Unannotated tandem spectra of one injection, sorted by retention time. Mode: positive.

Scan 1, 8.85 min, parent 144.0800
Product m/z	rel. int. (%)
127.0979	100
126.1699	5
117.1602	32
116.1397	7
99.0618	17

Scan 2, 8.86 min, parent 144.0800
Product m/z	rel. int. (%)
127.0632	100
126.0799	9
116.1080	4
111.1033	5
102.0160	5
101.0950	4
99.0968	53
98.1127	27

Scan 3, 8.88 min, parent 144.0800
Product m/z	rel. int. (%)
127.0701	100
126.1160	12
117.1454	21
116.1401	9
113.0614	6
99.0953	37
88.1018	5

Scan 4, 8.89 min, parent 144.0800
Product m/z	rel. int. (%)
127.1511	100
117.0638	26
116.1324	18
112.0160	37
102.9729	3
102.0059	4
99.0549	30
88.1124	3
85.0412	6

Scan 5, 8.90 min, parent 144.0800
Product m/z	rel. int. (%)
127.0297	100
126.1204	7
117.0751	14
116.0289	8
112.1153	27
102.0278	3
100.9720	5
99.0922	34
98.1090	14
84.1080	21

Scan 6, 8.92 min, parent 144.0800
Product m/z	rel. int. (%)
127.0342	100
117.0079	17
99.0714	25
98.1198	17
85.0468	6

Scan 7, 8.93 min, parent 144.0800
Product m/z	rel. int. (%)
128.1226	4
127.0644	100
126.1589	16
117.1497	7
116.0481	7
109.1284	4
102.0511	3
101.1256	6
99.0760	34
84.0905	15

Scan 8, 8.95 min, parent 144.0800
Product m/z	rel. int. (%)
127.0688	100
126.1104	11
117.0990	6
101.0420	3
99.0734	32
85.1118	4

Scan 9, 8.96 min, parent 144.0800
Product m/z	rel. int. (%)
127.0500	100
126.1141	12
116.1574	6
102.0882	5
101.0521	4
99.0477	38
98.1334	18
83.9897	10

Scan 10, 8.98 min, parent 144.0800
Product m/z	rel. int. (%)
127.0329	100
126.0990	12
117.0100	5
116.1090	9
112.1034	42
102.0771	4
101.0673	4
99.0589	29
98.0727	19
85.0609	3
84.1211	10

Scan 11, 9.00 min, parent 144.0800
Product m/z	rel. int. (%)
127.0721	100
126.1305	17
117.1495	4
116.1338	10
115.0954	4
112.0352	38
111.0790	5
102.1371	3
101.1107	8
99.0841	30
98.1238	22
88.1141	3
84.0332	15

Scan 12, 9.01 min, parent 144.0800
Product m/z	rel. int. (%)
127.0458	100
126.1186	8
117.0693	5
116.1116	5
112.0615	22
102.0362	4
99.0797	33

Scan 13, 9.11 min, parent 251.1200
Product m/z	rel. int. (%)
233.2175	13
222.9781	100
218.9718	23
215.1551	3
209.0227	3
207.0542	4
204.9726	8
191.0245	5

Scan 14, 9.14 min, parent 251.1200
Product m/z	rel. int. (%)
233.1451	10
223.0057	100
219.0160	20
209.0609	4
207.0940	5
204.9640	7
191.0432	4

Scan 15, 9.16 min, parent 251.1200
Product m/z	rel. int. (%)
233.0797	11
223.0150	100
218.9516	20
209.0186	4
207.0575	6
205.0956	8
191.1153	5

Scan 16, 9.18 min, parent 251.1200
Product m/z	rel. int. (%)
233.1530	14
223.0221	100
219.0027	23
209.1016	4
207.0060	7
204.9833	9
191.1075	6

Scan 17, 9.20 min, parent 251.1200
Product m/z	rel. int. (%)
233.1846	12
223.0082	100
218.9715	19
208.9836	4
207.0353	6
205.0560	9
191.0644	6

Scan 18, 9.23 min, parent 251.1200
Product m/z	rel. int. (%)
237.0052	4
233.1002	13
223.0059	100
218.9640	19
209.0931	5
206.9924	6
205.0346	10
190.9507	5

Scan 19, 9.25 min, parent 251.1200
Product m/z	rel. int. (%)
233.0984	14
222.9782	100
218.9987	19
208.9919	4
207.0238	6
204.9708	11
191.0604	5

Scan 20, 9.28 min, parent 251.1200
Product m/z	rel. int. (%)
236.9869	3
233.1241	11
223.0424	100
218.9850	18
209.1310	3
207.0092	5
205.0113	12
190.9897	4

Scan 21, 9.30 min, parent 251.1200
Product m/z	rel. int. (%)
233.0926	11
223.0344	100
219.0125	18
208.9940	4
207.0195	5
204.9969	11
191.0116	5

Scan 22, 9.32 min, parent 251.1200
Product m/z	rel. int. (%)
233.1407	11
223.0601	100
219.0262	17
209.0582	5
207.1724	4
205.0336	10
190.9911	5

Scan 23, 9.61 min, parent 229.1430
Product m/z	rel. int. (%)
211.1300	100
197.0108	7
193.1602	11
181.0795	7
147.0585	43
141.0801	5
129.1030	37
111.0738	8
83.1075	4

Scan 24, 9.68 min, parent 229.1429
Product m/z	rel. int. (%)
211.1710	100
197.0526	7
193.1414	11
183.1754	3
181.1292	3
147.0890	45
141.1464	4
129.1037	35
111.1281	7

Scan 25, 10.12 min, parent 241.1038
Product m/z	rel. int. (%)
226.1923	10
225.1253	5
223.1345	93
222.1191	100
221.0816	6
213.0873	22
212.1150	6
211.1134	7
209.1046	45
205.1843	7
199.0099	7
198.1168	7
197.0526	29
195.1036	32
194.0947	67
193.1136	15
185.2085	7
181.0791	58
180.0823	99
179.1197	38
132.1755	11
131.1657	11

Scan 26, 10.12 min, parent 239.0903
Product m/z	rel. int. (%)
221.0782	74
193.0636	57
179.0927	100

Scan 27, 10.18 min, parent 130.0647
Product m/z	rel. int. (%)
112.0723	25
103.1050	4
99.1068	7
88.1101	14
87.0268	25
86.1174	9
84.0804	100
74.0673	41

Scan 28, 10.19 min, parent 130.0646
Product m/z	rel. int. (%)
113.1279	11
112.1086	23
102.0993	33
101.1261	5
98.1121	8
88.1160	13
87.0006	16
84.1047	100
58.0862	6

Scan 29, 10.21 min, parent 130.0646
Product m/z	rel. int. (%)
101.1130	4
99.0845	6
87.0333	39
86.0102	11
84.0774	100
74.0571	28

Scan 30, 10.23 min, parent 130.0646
Product m/z	rel. int. (%)
112.1254	29
102.0949	33
101.1095	5
99.0190	7
86.9957	34
85.0168	6
84.0796	100

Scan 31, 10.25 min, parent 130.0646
Product m/z	rel. int. (%)
113.0821	16
112.1202	16
103.1168	4
102.0809	35
99.0971	7
86.9954	24
86.0425	10
85.0817	8
84.0588	100
74.0946	28
58.0610	4

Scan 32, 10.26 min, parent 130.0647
Product m/z	rel. int. (%)
113.1229	18
102.0938	27
99.0304	5
98.0827	10
88.1083	20
87.0255	22
85.1163	10
84.1092	100
74.0908	22

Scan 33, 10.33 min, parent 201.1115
Product m/z	rel. int. (%)
183.1040	100
173.1158	5
169.1351	6
159.0952	3
155.0698	4
147.0366	6
129.0724	81
111.1138	23
101.1097	6

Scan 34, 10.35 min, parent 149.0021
Product m/z	rel. int. (%)
131.0546	7
120.9949	100
116.9904	22
107.0859	11
93.0918	5

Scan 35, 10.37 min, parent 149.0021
Product m/z	rel. int. (%)
131.1759	7
121.0496	100
117.0131	21
107.0899	11
93.0799	6

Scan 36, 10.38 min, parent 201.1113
Product m/z	rel. int. (%)
183.0873	100
173.0880	6
169.1100	7
159.1635	3
157.1866	3
154.9892	5
147.1382	7
129.1039	87
111.0809	31

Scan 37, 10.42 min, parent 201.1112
Product m/z	rel. int. (%)
183.1339	100
173.1676	7
169.1212	7
159.1441	3
157.1490	4
147.1248	8
145.1306	4
129.0401	85
111.1284	27

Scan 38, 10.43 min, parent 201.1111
Product m/z	rel. int. (%)
183.7950	4
183.0914	100
173.1285	6
168.9952	6
159.2076	4
155.1046	4
147.1227	9
129.0756	93
111.0860	28

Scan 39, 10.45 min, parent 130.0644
Product m/z	rel. int. (%)
112.1275	15
103.0340	3
102.1090	21
99.1112	6
98.0886	8
86.9928	23
86.0820	9
85.1218	9
84.1107	100
74.0721	12

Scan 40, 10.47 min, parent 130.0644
Product m/z	rel. int. (%)
112.0911	20
102.1410	43
98.1276	4
87.0519	23
86.0873	13
85.1161	6
84.0454	100

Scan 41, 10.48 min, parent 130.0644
Product m/z	rel. int. (%)
112.1313	13
99.1212	8
98.1349	7
87.0896	22
86.1078	11
84.0760	100

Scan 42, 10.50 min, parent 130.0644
Product m/z	rel. int. (%)
113.1538	11
112.1543	14
103.1340	3
102.0829	33
101.0419	6
99.1187	8
98.1276	11
87.0662	18
86.0546	14
85.1052	5
84.1043	100

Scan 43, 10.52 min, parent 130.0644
Product m/z	rel. int. (%)
113.1522	16
112.0454	20
102.1269	33
98.1366	7
87.0395	24
86.0974	8
84.1055	100
70.0879	6

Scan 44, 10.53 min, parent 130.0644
Product m/z	rel. int. (%)
112.1463	12
102.0882	26
98.1188	11
88.0988	13
87.0908	25
86.0878	14
85.1224	5
84.0832	100
74.1023	9
70.0872	3

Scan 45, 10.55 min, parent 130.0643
Product m/z	rel. int. (%)
113.1319	16
112.0940	14
103.1410	4
101.0815	5
99.0358	9
98.1306	14
86.9676	25
86.0831	14
84.0689	100
74.0946	9

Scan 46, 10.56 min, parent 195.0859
Product m/z	rel. int. (%)
180.1111	6
178.1499	4
177.1081	100
168.0394	4
167.1041	20
166.1720	4
165.0447	15
164.0829	4
163.0635	89
159.1225	6
153.1103	11
152.1108	7
151.1658	14
150.1411	7
149.0950	25
138.0786	79
137.0906	7
136.1787	4
135.1226	30
133.1481	6
107.1378	5
95.0754	6

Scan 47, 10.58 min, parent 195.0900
Product m/z	rel. int. (%)
181.2176	3
178.0855	5
177.0786	100
168.1601	4
167.1063	19
166.1273	5
165.0153	15
163.0503	86
159.1049	10
152.1454	6
151.0862	11
139.0175	14
138.0712	73
135.1115	36
133.1159	9
125.1596	4
111.1080	6
109.1364	3
107.1332	6
95.1285	7
81.0323	5

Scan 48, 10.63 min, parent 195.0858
Product m/z	rel. int. (%)
181.1387	3
180.1350	3
178.0824	5
177.1110	100
167.1809	26
165.0370	11
163.0461	88
159.1497	9
153.0954	13
151.1101	15
149.1506	20
139.1610	14
138.1142	75
137.1385	7
135.1629	35
133.0459	7
123.1672	3
121.1402	8
89.1131	6

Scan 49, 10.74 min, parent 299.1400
Product m/z	rel. int. (%)
284.2305	27
282.2290	16
281.3311	8
272.2347	6
271.2581	100
269.2180	4
257.2171	13
256.2426	5
255.2517	11
254.2198	16
253.2307	4
240.2261	18
239.2328	14
238.2274	8
227.1971	3
226.2063	8
225.1938	5
212.1957	4
211.1711	6
198.1624	6

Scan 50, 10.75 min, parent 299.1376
Product m/z	rel. int. (%)
284.2248	28
282.2141	17
281.2559	8
272.2007	7
271.2282	100
257.2231	14
256.2187	6
255.2325	12
254.2167	17
253.2216	4
240.2005	17
239.2028	16
238.2050	7
227.1922	3
226.1717	9
225.1849	5
212.1753	5
211.1674	5
198.1347	5

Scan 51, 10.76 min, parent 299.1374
Product m/z	rel. int. (%)
284.2110	29
282.2206	16
281.2578	8
272.2008	10
271.2328	100
269.2341	4
257.2312	15
256.2407	8
255.2293	15
254.2080	15
253.2196	5
240.1946	20
239.2261	17
238.2194	6
227.1718	5
226.1612	11
225.1783	5
212.1910	7
211.1434	5
198.1261	6

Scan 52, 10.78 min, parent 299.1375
Product m/z	rel. int. (%)
284.1916	26
282.1629	14
281.2090	8
272.1924	7
271.2235	100
269.1465	4
257.1914	17
256.1949	6
255.2160	16
254.2006	15
253.1977	5
240.1648	21
239.1783	18
238.1933	7
227.1320	5
226.1484	12
225.2123	6
212.1490	6
211.1653	5
198.1081	6

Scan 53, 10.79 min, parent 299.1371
Product m/z	rel. int. (%)
285.1798	4
284.2194	27
283.1860	3
282.2038	16
281.2510	11
272.2143	12
271.2196	100
269.2821	5
257.2216	18
256.2076	8
255.2305	16
254.1903	16
253.2479	5
240.2032	22
239.1796	20
238.2124	7
227.1633	5
226.1639	16
225.1790	6
212.1243	7
211.1468	6
198.1141	7

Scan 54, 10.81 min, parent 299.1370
Product m/z	rel. int. (%)
285.2013	5
284.1942	29
282.2040	15
281.2486	9
272.2379	12
271.2336	100
269.2211	4
257.2171	17
256.2310	6
255.2141	17
254.2087	16
253.2430	5
240.1743	23
239.1970	17
238.2091	6
227.1684	6
226.1580	13
225.1683	7
212.1428	6
211.1429	5
198.1244	5

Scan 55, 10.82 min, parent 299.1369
Product m/z	rel. int. (%)
284.2347	30
282.2010	16
281.2689	7
272.2115	13
271.2258	100
269.2118	4
257.2006	16
256.2144	6
255.2173	15
254.2112	16
253.2168	5
241.2216	3
240.1917	21
239.1950	18
238.1675	7
227.2036	7
226.1747	12
225.1574	5
212.1570	8
211.1585	4
198.1092	6

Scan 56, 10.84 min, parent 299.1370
Product m/z	rel. int. (%)
285.1801	5
284.2071	27
282.1907	14
281.2378	11
272.2232	12
271.2109	100
269.1702	4
257.1685	18
256.1687	7
255.2414	20
254.1733	14
253.1718	6
240.1818	24
239.1581	15
238.1698	8
227.1228	5
226.1495	14
225.1413	6
212.1512	7
211.0970	5
198.1071	6
197.0691	3

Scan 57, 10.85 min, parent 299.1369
Product m/z	rel. int. (%)
285.2438	4
284.1933	27
282.2045	13
281.2269	11
272.2687	12
271.2460	100
269.1976	4
257.2189	16
256.2144	7
255.2386	16
254.2357	17
253.1888	5
241.1956	3
240.2024	23
239.2219	18
238.2098	5
227.2052	7
226.1538	12
225.1758	7
212.1603	7
211.1688	5
198.1330	7

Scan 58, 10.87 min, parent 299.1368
Product m/z	rel. int. (%)
284.1978	26
282.2118	14
281.2399	11
272.3008	12
271.2322	100
269.2145	5
257.1943	17
256.2214	6
255.2259	16
254.2138	16
253.2075	5
241.1974	4
240.2047	23
239.2039	17
238.1989	6
227.1578	5
226.1776	12
225.1700	7
212.1383	7
211.1633	4
198.1139	6

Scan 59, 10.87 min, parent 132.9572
Product m/z	rel. int. (%)
105.0846	100
101.0392	67
90.0200	3
88.9661	84
88.0758	8
87.0737	7

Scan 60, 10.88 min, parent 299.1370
Product m/z	rel. int. (%)
285.1152	4
284.1551	29
282.1528	14
281.2427	10
272.1897	13
271.2070	100
269.1480	5
257.1958	16
256.1890	8
255.2095	17
254.1676	18
253.1753	6
241.1590	3
240.1379	19
239.1407	19
238.1602	7
227.1454	6
226.1282	12
225.1411	7
212.0992	7
211.0946	6
198.0706	6

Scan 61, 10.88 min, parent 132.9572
Product m/z	rel. int. (%)
105.0802	100
101.0027	64
88.9552	91
88.1097	4
87.0803	11

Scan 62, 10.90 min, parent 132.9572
Product m/z	rel. int. (%)
115.0967	4
105.1119	100
101.0510	59
91.1153	7
90.0942	4
88.9795	78
88.0746	5
87.0570	9

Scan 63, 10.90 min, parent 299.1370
Product m/z	rel. int. (%)
285.2273	3
284.2057	25
283.1778	4
282.1896	15
281.2235	11
272.2040	13
271.2195	100
269.2593	3
257.2045	16
256.1912	6
255.1988	17
254.2023	16
253.1849	5
240.1794	22
239.1779	17
238.1957	7
227.1586	6
226.1639	13
225.1393	6
212.1612	8
211.1269	5
198.1406	6

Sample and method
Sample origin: Homo sapiens
Mass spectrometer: LTQ Orbitrap Velos (Thermo Scientific)
Run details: material: maternal plasma
Dataset: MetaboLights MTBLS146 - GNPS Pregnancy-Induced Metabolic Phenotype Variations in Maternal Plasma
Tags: Homo sapiens
Accession: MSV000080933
